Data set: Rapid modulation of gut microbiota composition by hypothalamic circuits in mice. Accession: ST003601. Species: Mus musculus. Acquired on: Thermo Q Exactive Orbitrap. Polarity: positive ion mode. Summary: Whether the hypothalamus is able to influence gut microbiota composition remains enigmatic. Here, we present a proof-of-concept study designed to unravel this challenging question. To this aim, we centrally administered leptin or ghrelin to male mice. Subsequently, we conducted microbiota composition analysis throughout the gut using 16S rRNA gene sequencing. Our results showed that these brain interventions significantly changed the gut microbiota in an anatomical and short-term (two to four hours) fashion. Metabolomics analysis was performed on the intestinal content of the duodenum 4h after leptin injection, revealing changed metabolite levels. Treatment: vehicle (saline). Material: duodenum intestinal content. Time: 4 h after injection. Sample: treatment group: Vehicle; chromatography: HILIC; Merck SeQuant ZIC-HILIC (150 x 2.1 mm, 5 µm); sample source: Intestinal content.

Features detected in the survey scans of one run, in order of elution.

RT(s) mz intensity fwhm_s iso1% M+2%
489 90.065 1.2e6 10 - -
489 794.604 8.2e5 13 42 -
489 796.584 7.7e5 13 - -
489 252.072 6.6e5 13 - -
489 346.233 2.9e5 23 - -
489 824.615 2.6e5 13 66 -
489 298.128 2.2e5 20 - -
492 387.260 9.0e5 13 - -
492 217.155 5.6e5 13 - -
492 768.552 4.2e5 10 - -
492 140.082 1.7e5 13 - -
492 839.632 1.4e5 17 - -
496 87.175 1.7e6 10 - -
496 768.589 1.5e6 13 57 -
496 302.207 1.1e6 17 20 -
496 629.386 6.7e5 13 - -
496 770.567 5.6e5 13 - -
496 399.260 3.0e5 27 - -
496 516.339 1.7e5 10 - -
499 175.110 2.1e6 13 - -
499 758.625 1.1e6 13 - -
499 84.394 3.8e5 13 - -
499 87.510 2.2e5 13 - -
499 184.072 1.7e5 23 - -
499 121.065 1.4e5 10 - -
499 184.065 1.3e5 27 - -
499 824.651 9.1e4 17 - -
502 264.143 4.3e5 32 - -
502 189.640 3.6e5 13 - -
502 295.165 3.4e5 13 - -
502 116.107 2.0e5 13 - -
502 189.891 1.8e5 13 - -
506 861.668 1.3e6 16 51 -
506 772.584 1.3e6 13 - -
506 84.283 1.0e6 10 - -
506 215.139 6.2e5 19 - -
506 87.621 1.9e5 10 - -
509 800.616 1.4e6 19 49 -
509 332.217 1.3e6 16 - -
509 889.699 1.2e6 10 55 -
509 173.128 1.1e6 10 - -
509 307.222 9.8e5 19 - -
509 746.605 8.9e5 16 - -
509 814.631 6.2e5 19 - -
509 92.002 4.7e5 23 - -
509 774.597 3.7e5 10 - -
512 84.081 1.6e6 33 - -
512 263.139 1.3e6 13 - -
512 60.045 4.5e5 49 - -
515 373.244 1.2e6 13 - -
515 288.191 7.5e5 19 - -
515 429.270 6.6e5 13 - -
518 104.114 1.5e6 16 - -
518 144.982 1.1e6 22 - -
518 110.020 9.1e5 35 - -
518 104.115 7.9e5 13 - -
518 182.985 7.7e5 22 - -
518 104.125 6.6e5 26 - -
518 104.117 6.2e5 22 - -
518 134.081 5.2e5 13 - -
518 533.325 2.7e5 35 - -
518 385.244 2.4e5 22 - -
518 194.048 2.0e5 32 - -
522 813.683 1.9e6 10 46 -
522 811.668 1.1e6 10 65 -
522 470.297 9.2e5 13 - -
522 159.113 6.9e5 26 - -
522 79.029 6.2e5 19 - -
522 240.102 5.9e5 22 - -
522 76.076 5.1e5 19 - -
522 146.980 4.4e5 19 - -
522 138.091 4.0e5 16 - -
522 445.265 2.9e5 13 - -
522 417.270 2.7e5 19 - -
522 85.028 2.5e5 26 - -
522 810.599 2.4e5 19 - -
522 444.281 1.6e5 19 - -
525 161.092 2.1e6 10 - -
525 731.606 1.7e6 10 36 -
525 403.255 1.3e6 13 18 -
525 318.202 1.0e6 10 - -
525 138.122 7.4e5 19 - -
525 146.111 7.1e5 13 - -
525 759.634 4.8e5 10 - -
525 302.150 4.6e5 13 - -
525 87.044 4.0e5 26 - -
525 500.307 3.0e5 13 - -
525 376.321 2.5e5 29 - -
525 142.123 2.2e5 19 - -
525 472.313 1.7e5 13 - -
528 231.170 1.7e6 13 - -
528 173.128 1.6e6 13 - -
528 345.213 1.0e6 13 - -
528 717.589 8.0e5 13 - -
528 184.065 3.0e5 13 - -
528 437.240 1.8e5 13 - -
531 118.086 1.9e6 29 - -
531 276.180 1.8e6 13 15 -
531 105.104 1.5e6 23 - -
531 247.111 9.7e5 16 - -
